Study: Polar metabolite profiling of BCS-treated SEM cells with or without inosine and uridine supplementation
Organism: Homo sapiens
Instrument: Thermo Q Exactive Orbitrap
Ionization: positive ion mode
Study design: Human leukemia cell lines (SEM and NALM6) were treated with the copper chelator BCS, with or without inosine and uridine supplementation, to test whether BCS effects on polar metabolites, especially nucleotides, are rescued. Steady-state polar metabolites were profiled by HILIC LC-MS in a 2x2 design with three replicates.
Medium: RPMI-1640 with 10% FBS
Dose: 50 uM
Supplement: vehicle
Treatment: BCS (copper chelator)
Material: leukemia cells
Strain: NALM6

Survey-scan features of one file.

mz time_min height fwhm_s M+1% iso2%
190.035 6.41 4.8e6 23 7 -
225.072 6.43 4.9e6 24 7 -
144.029 6.43 1.3e6 23 - -
124.087 6.45 3.9e6 16 6 -
208.045 6.45 3.3e6 23 6 -
162.112 6.47 7.3e6 24 7 -
230.027 6.47 3.0e6 25 - -
189.087 6.47 9.3e5 22 - -
327.103 6.50 9.5e5 25 21 -
307.065 6.52 2.9e6 21 16 -
249.108 6.52 1.5e6 16 10 -
289.055 6.54 9.9e5 22 14 -
175.108 6.64 3.0e6 17 6 -
166.053 6.68 3.9e6 7 - -
204.087 6.76 1.2e6 19 - -
172.067 6.78 1.2e6 17 - -
235.092 6.83 2.1e6 17 10 -
269.039 6.85 1.0e6 15 - -
185.056 6.87 1.1e6 16 - -
247.057 6.89 4.3e6 15 8 -
203.066 6.89 2.9e6 24 8 -
252.107 6.91 1.2e6 43 10 -
120.065 6.93 8.7e6 14 - -
323.012 6.93 5.5e6 15 7 9
319.005 6.93 5.0e6 15 10 10
104.071 6.93 2.5e6 27 5 -
306.129 6.95 1.4e7 20 12 2
171.113 6.97 1.1e6 107 - -
122.081 6.99 1.6e7 12 5 -
118.086 6.99 8.4e6 44 - -
130.123 6.99 9.9e5 37 - -
192.050 7.01 4.0e7 24 7 1
250.092 7.01 2.4e6 35 11 -
122.082 7.06 1.3e7 5 - -
205.068 7.10 5.0e6 20 7 -
247.140 7.10 9.9e5 22 13 -
118.086 7.12 7.3e6 22 - -
257.077 7.18 9.4e5 30 - -
390.114 7.22 3.7e6 20 15 6
130.159 7.24 2.6e6 41 - -
344.108 7.28 3.8e6 15 15 4
343.161 7.28 1.1e6 57 15 -
214.032 7.30 1.1e6 32 - -
219.097 7.35 1.6e6 24 12 -
132.076 7.39 1.1e8 5 - -
133.069 7.39 3.5e6 6 - -
102.055 7.43 3.5e6 5 - -
133.074 7.43 2.6e6 5 - -
441.162 7.45 1.8e7 14 19 3
332.094 7.47 1.2e6 21 - -
274.091 7.47 1.1e6 18 - -
132.060 7.47 1.0e6 21 - -
133.069 7.49 8.4e6 6 - -
280.091 7.49 2.6e6 16 - -
310.112 7.49 1.8e6 18 - -
102.055 7.51 4.2e6 6 - -
130.159 7.51 3.4e6 10 - -
122.096 7.51 1.9e6 99 - -
412.116 7.53 5.7e6 9 15 -
666.131 7.53 2.6e6 16 24 -
284.106 7.53 1.6e6 21 - -
411.120 7.53 1.5e6 10 - -
258.124 7.55 3.6e6 11 - -
104.107 7.55 2.2e6 20 - -
133.069 7.57 1.1e7 5 15 -
258.222 7.57 1.5e6 10 - -
258.128 7.57 1.1e6 24 - -
132.076 7.58 5.5e8 9 5 -
116.071 7.58 2.5e7 20 - -
118.086 7.58 1.1e7 33 - -
90.055 7.58 7.6e6 8 - -
133.074 7.58 6.1e6 11 7 -
247.092 7.58 2.8e6 5 - -
249.108 7.58 2.1e6 5 - -
185.092 7.58 2.0e6 5 - -
165.087 7.58 1.8e6 7 - -
203.103 7.58 1.7e6 7 - -
231.097 7.58 1.5e6 5 - -
265.103 7.58 1.3e6 7 - -
225.072 7.58 9.8e5 17 - -
258.110 7.60 5.7e8 21 9 1
125.000 7.60 3.2e6 20 - -
233.077 7.60 2.5e6 13 - -
114.066 7.60 1.6e6 16 - -
86.096 7.60 9.7e5 18 - -
132.066 7.62 2.1e8 20 6 1
446.053 7.62 2.8e6 13 - -
184.073 7.62 2.5e6 21 - -
259.107 7.62 1.9e6 18 - -
442.127 7.62 1.2e6 16 15 -
342.044 7.62 1.1e6 14 - -
102.055 7.64 6.9e6 11 - -
711.068 7.64 6.1e6 14 9 -
86.060 7.64 5.9e6 18 4 -
709.071 7.64 3.2e6 13 11 -
717.060 7.64 3.1e6 14 - -
340.046 7.64 3.0e6 13 - -
362.083 7.64 2.7e6 21 - -
499.056 7.64 1.9e6 13 - -
114.055 7.64 1.9e6 16 - -
497.060 7.64 1.7e6 11 - -
719.056 7.64 1.6e6 11 - -
501.053 7.64 1.5e6 14 - -
179.040 7.64 1.3e6 10 - -
177.043 7.64 1.2e6 10 - -
258.132 7.64 1.1e6 16 - -
393.049 7.64 9.9e5 14 - -
146.045 7.64 9.7e5 10 - -
713.065 7.66 7.2e6 13 6 74
147.076 7.66 4.0e6 9 - -
132.116 7.66 2.5e6 6 - -
444.056 7.66 2.3e6 11 - -
132.107 7.66 1.2e6 15 - -
285.046 7.66 1.2e6 14 - -
209.077 7.66 1.1e6 21 - -
107.065 7.66 9.9e5 13 - -
120.065 7.68 2.7e7 17 5 1
203.066 7.68 1.3e7 10 7 -
174.040 7.68 8.8e6 13 6 -
125.076 7.68 7.0e6 14 - -
338.049 7.68 3.7e6 14 - -
338.341 7.68 3.5e6 103 26 -
336.088 7.68 3.0e6 32 12 -
256.104 7.68 2.9e6 13 - -
74.060 7.68 2.8e6 15 - -
134.081 7.68 2.8e6 18 - -
210.061 7.68 2.1e6 9 - -
132.061 7.68 2.0e6 16 - -
232.042 7.68 1.8e6 16 - -
336.052 7.68 1.7e6 14 - -
448.050 7.68 1.7e6 13 - -
432.143 7.68 1.3e6 9 32 -
136.062 7.68 1.2e6 104 - -
319.063 7.68 1.2e6 14 - -
391.052 7.68 1.2e6 11 - -
189.037 7.68 1.2e6 9 - -
442.059 7.68 1.0e6 13 - -
98.984 7.68 9.8e5 10 - -
212.095 7.70 1.5e7 24 8 -
129.066 7.70 5.9e6 17 7 -
132.086 7.70 2.4e6 6 - -
185.056 7.70 2.3e6 10 - -
355.068 7.70 1.7e6 17 - -
251.124 7.70 1.3e6 15 - -
258.003 7.70 1.0e6 8 - -
90.055 7.72 1.6e7 15 - -
348.070 7.72 7.3e6 15 12 -
410.073 7.74 1.5e6 21 16 -
296.131 7.74 9.8e5 121 - -
170.058 7.76 1.3e7 16 5 1
94.062 7.78 2.8e6 10 - -
329.145 7.79 3.5e6 18 13 -
148.060 7.79 2.4e6 29 - -
131.053 7.81 1.3e6 5 - -
378.150 7.81 9.9e5 16 - -
84.044 7.83 2.2e6 6 - -
141.999 7.85 1.3e6 17 - -
374.130 7.85 9.8e5 12 21 -
74.096 7.87 2.8e6 22 6 -
101.071 7.89 1.9e6 6 - -
110.027 7.91 4.3e6 10 - -
664.116 7.93 9.3e6 15 27 6
332.561 7.93 2.1e6 14 37 -
146.092 7.93 1.6e6 17 - -
123.055 7.95 1.2e6 17 - -
437.092 7.95 1.2e6 17 21 -
169.058 7.97 1.6e6 8 - -
130.044 7.97 1.3e6 14 - -
171.076 7.99 7.0e6 8 - -
101.071 7.99 4.0e6 6 - -
130.090 7.99 1.3e6 5 - -
130.011 7.99 1.1e6 8 - -
147.069 8.01 1.6e6 18 - -
84.044 8.03 1.6e7 5 - -
131.047 8.04 1.3e6 24 - -
130.089 8.04 1.3e6 5 - -
147.124 8.04 1.1e6 9 - -
147.081 8.06 1.6e6 20 - -
130.050 8.08 3.5e8 24 6 -
84.044 8.08 1.9e7 9 - -
101.071 8.08 5.8e6 9 5 -
773.075 8.08 1.7e6 18 22 -
523.048 8.08 9.4e5 19 24 -
147.076 8.10 3.3e8 23 6 1
376.051 8.10 1.0e6 13 - -
626.079 8.10 1.0e6 13 22 -
126.022 8.12 1.1e8 16 2 5
131.053 8.12 2.0e7 9 12 1
110.027 8.12 9.7e6 15 2 -
171.076 8.12 9.2e6 36 - -
251.036 8.12 6.9e6 13 5 9
154.087 8.12 2.5e6 22 - -
130.045 8.12 2.4e6 17 - -
148.073 8.12 2.4e6 23 - -
501.066 8.12 1.5e6 14 15 24
130.011 8.12 1.4e6 18 - -
167.048 8.14 2.2e6 17 - -
148.004 8.16 1.5e6 25 - -
130.056 8.16 1.2e6 16 - -
108.011 8.16 1.1e6 16 - -
132.066 8.18 7.1e6 9 - -
127.021 8.18 9.9e5 15 - -
104.107 8.20 5.1e6 11 - -
537.041 8.20 9.8e5 16 - -
398.032 8.20 9.4e5 22 - -
101.071 8.22 5.2e6 11 - -
147.071 8.24 1.3e6 9 - -
666.132 8.24 1.1e6 16 32 -
233.077 8.25 5.6e6 17 8 -
178.043 8.25 1.4e6 18 16 -
276.071 8.25 1.2e6 17 - -
90.055 8.27 1.1e7 16 4 -
336.089 8.27 3.0e6 22 - -
333.086 8.29 2.1e7 21 11 -
87.055 8.29 3.6e6 8 - -
378.083 8.29 3.3e6 22 17 -
102.055 8.29 3.1e6 24 - -
104.071 8.29 2.9e6 8 - -
360.060 8.29 2.3e6 19 - -
194.066 8.29 2.2e6 19 9 6
191.066 8.29 1.7e6 17 - -
144.982 8.29 1.4e6 26 - -
232.042 8.29 1.2e6 17 - -
177.039 8.31 1.9e7 19 - -
383.038 8.31 5.8e6 14 13 4
141.018 8.31 5.1e6 18 7 -
263.087 8.31 3.6e6 11 13 -
199.021 8.31 3.5e6 15 7 -
129.018 8.31 3.1e6 17 7 -
382.042 8.31 1.5e6 13 - -
210.061 8.31 1.2e6 19 - -
361.056 8.33 9.3e6 19 13 2
104.107 8.33 8.4e6 8 - -
148.080 8.33 7.5e6 7 - -
95.013 8.33 1.9e6 19 - -
104.071 8.35 3.9e6 10 - -
116.034 8.35 2.6e6 13 - -
347.071 8.35 9.9e5 13 - -
133.061 8.37 6.2e7 10 5 1
87.055 8.37 5.6e6 7 3 -
493.110 8.37 1.1e6 10 25 -
148.060 8.39 2.2e8 5 6 -
294.081 8.39 1.0e6 17 - -
156.042 8.41 3.2e6 17 - -
368.081 8.41 2.5e6 6 - -
252.107 8.41 1.1e6 13 - -
84.044 8.43 3.1e7 5 5 -
104.107 8.43 1.1e7 6 7 -
184.081 8.43 1.0e6 7 - -
175.071 8.43 1.0e6 10 - -
508.110 8.45 1.7e6 15 27 -
184.082 8.46 1.5e6 19 - -
148.060 8.48 4.9e8 7 6 1
102.055 8.48 2.9e7 14 4 -
136.064 8.48 2.8e6 14 - -
130.046 8.48 1.9e6 11 - -
184.065 8.48 1.7e6 11 - -
131.053 8.50 1.4e7 7 - -
154.074 8.50 8.3e6 14 - -
149.057 8.50 2.8e6 8 - -
131.034 8.50 2.6e6 13 - -
184.073 8.52 2.3e8 34 5 1
84.044 8.52 3.3e7 10 - -
76.039 8.52 2.8e6 6 - -
148.013 8.52 2.3e6 9 - -
367.139 8.52 2.1e6 7 12 -
206.055 8.52 1.8e6 13 - -
148.110 8.52 1.7e6 9 - -
130.091 8.52 9.4e5 6 - -
104.107 8.54 1.4e7 8 - -
148.068 8.54 2.6e6 9 - -
125.000 8.56 1.4e6 31 - -
184.007 8.56 9.4e5 18 - -
216.063 8.60 5.3e6 14 5 -
76.039 8.60 4.0e6 10 - -
118.061 8.60 3.0e6 16 - -
184.066 8.62 1.7e6 24 - -
104.107 8.64 1.3e7 11 - -
132.077 8.64 8.9e6 15 - -
132.065 8.64 3.3e6 11 - -
110.057 8.64 1.6e6 13 - -
88.039 8.64 1.0e6 18 - -
131.053 8.66 8.4e6 15 - -
399.144 8.66 4.3e6 13 17 5
106.050 8.67 8.6e6 16 4 -
173.021 8.67 3.4e6 5 - -
262.050 8.67 2.3e6 48 - -
184.082 8.67 1.3e6 25 - -
688.134 8.67 1.1e6 13 32 16
144.065 8.67 9.7e5 22 - -
162.076 8.71 5.2e6 30 8 -
527.052 8.71 1.8e6 18 22 -
505.069 8.73 9.1e7 16 20 9
508.073 8.73 1.5e7 16 17 8
84.044 8.73 8.0e6 9 - -
306.075 8.73 3.2e6 16 10 5
159.076 8.73 3.0e6 15 6 -
176.103 8.73 2.9e6 17 8 -
263.087 8.75 5.5e6 16 9 -
180.087 8.75 1.4e6 58 10 -
134.045 8.77 2.0e6 20 - -
139.055 8.77 1.4e6 18 - -
140.011 8.81 2.7e6 13 - -
477.081 8.81 9.9e5 24 - -
173.021 8.83 2.7e7 13 3 1
98.984 8.83 8.4e6 14 - -
84.044 8.83 6.8e6 20 - -
345.034 8.83 2.4e6 10 7 -
320.073 8.83 1.1e6 15 - -
102.055 8.85 5.1e6 7 - -
126.022 8.85 3.0e6 16 - -
410.073 8.85 1.3e6 18 14 -
321.092 8.87 1.0e6 18 16 -
195.003 8.89 3.3e6 16 - -
130.159 8.89 2.1e6 9 - -
166.071 8.90 6.1e6 6 - -
419.081 8.90 1.5e6 16 21 -
489.114 8.92 1.3e6 14 20 -
250.092 8.94 2.4e6 20 - -
130.159 9.02 2.4e6 15 - -
315.058 9.02 2.1e6 15 11 -
245.113 9.02 1.4e6 16 10 -
212.043 9.06 4.2e6 14 5 -
428.036 9.08 3.6e6 22 13 -
296.064 9.10 8.9e6 24 - -
608.089 9.10 1.1e6 15 17 -
166.071 9.21 3.8e7 18 6 1
130.159 9.23 2.4e6 173 11 -
224.076 9.23 1.7e6 34 - -
191.066 9.23 1.1e6 28 - -
118.086 9.25 6.1e6 41 - -
137.046 9.27 4.7e6 6 7 -
120.065 9.27 2.4e6 34 - -
360.113 9.27 1.4e6 27 15 -
231.097 9.29 2.5e6 15 11 -
371.035 9.29 1.0e6 16 - -
293.097 9.31 1.6e7 18 11 2
349.054 9.31 8.9e6 15 9 2
277.139 9.31 2.1e6 13 14 -
165.087 9.35 2.4e6 5 - -
275.087 9.35 1.9e6 20 - -
278.086 9.35 1.8e6 9 - -
100.112 9.35 1.3e6 62 - -
319.076 9.35 1.3e6 12 - -
321.092 9.35 1.2e6 6 - -
192.050 9.37 8.7e6 21 7 1
490.073 9.37 9.7e5 13 15 -
210.061 9.39 9.9e6 20 7 -
233.027 9.39 8.1e6 17 7 -
174.040 9.39 3.2e6 27 7 -
365.068 9.39 2.8e6 23 12 -
142.026 9.39 2.6e6 19 - -
338.341 9.42 2.5e6 194 25 -
329.145 9.42 1.4e6 57 14 -
288.071 9.44 2.5e6 14 14 -
363.053 9.46 1.0e6 36 12 -
231.011 9.48 6.5e6 13 6 2
314.074 9.48 2.6e6 14 9 -
230.066 9.48 1.5e6 36 12 -
263.123 9.50 8.0e6 14 11 -
118.086 9.50 6.5e6 248 - -
386.095 9.62 2.4e6 17 12 -
335.073 9.64 1.0e6 12 - -
234.108 9.71 8.2e6 26 8 1
147.076 9.77 4.7e6 27 - -
321.092 9.77 1.3e6 5 - -
104.107 9.79 4.3e6 38 6 -
148.060 9.83 5.2e6 24 - -
203.053 9.83 9.8e5 12 - -
347.058 9.97 1.5e6 20 - -
261.071 9.99 1.0e6 17 - -
346.124 10.01 3.0e6 17 13 -
342.102 10.05 1.6e6 17 12 -
210.061 10.10 1.9e6 15 6 15
442.063 10.10 1.3e6 15 14 -
136.062 10.10 1.2e6 10 - -
231.011 10.14 6.8e6 20 8 -
212.095 10.16 1.1e7 220 - -
226.056 10.16 5.8e6 16 7 2
291.129 10.22 3.2e6 14 11 -
737.993 10.22 1.9e6 17 33 19
136.062 10.22 1.9e6 26 6 -
365.082 10.22 9.3e5 38 14 -
508.003 10.28 1.2e7 21 12 4
529.971 10.28 3.5e6 22 24 16
570.998 10.28 1.8e6 22 29 17
382.078 10.34 1.8e6 24 - -
159.040 10.37 4.9e6 15 5 -
177.051 10.39 3.3e7 15 5 1
134.045 10.39 2.9e7 15 5 1
88.039 10.39 1.9e6 15 - -
116.034 10.41 1.1e6 15 - -
199.033 10.45 8.7e6 17 5 -
362.119 10.47 1.1e7 15 15 3
156.077 10.51 2.1e6 54 - -
375.114 10.53 3.2e6 15 14 3
470.080 10.57 8.0e6 14 15 4
277.103 10.59 1.8e6 13 11 -
242.642 10.65 1.7e6 19 29 -
156.077 10.76 3.2e6 15 - -
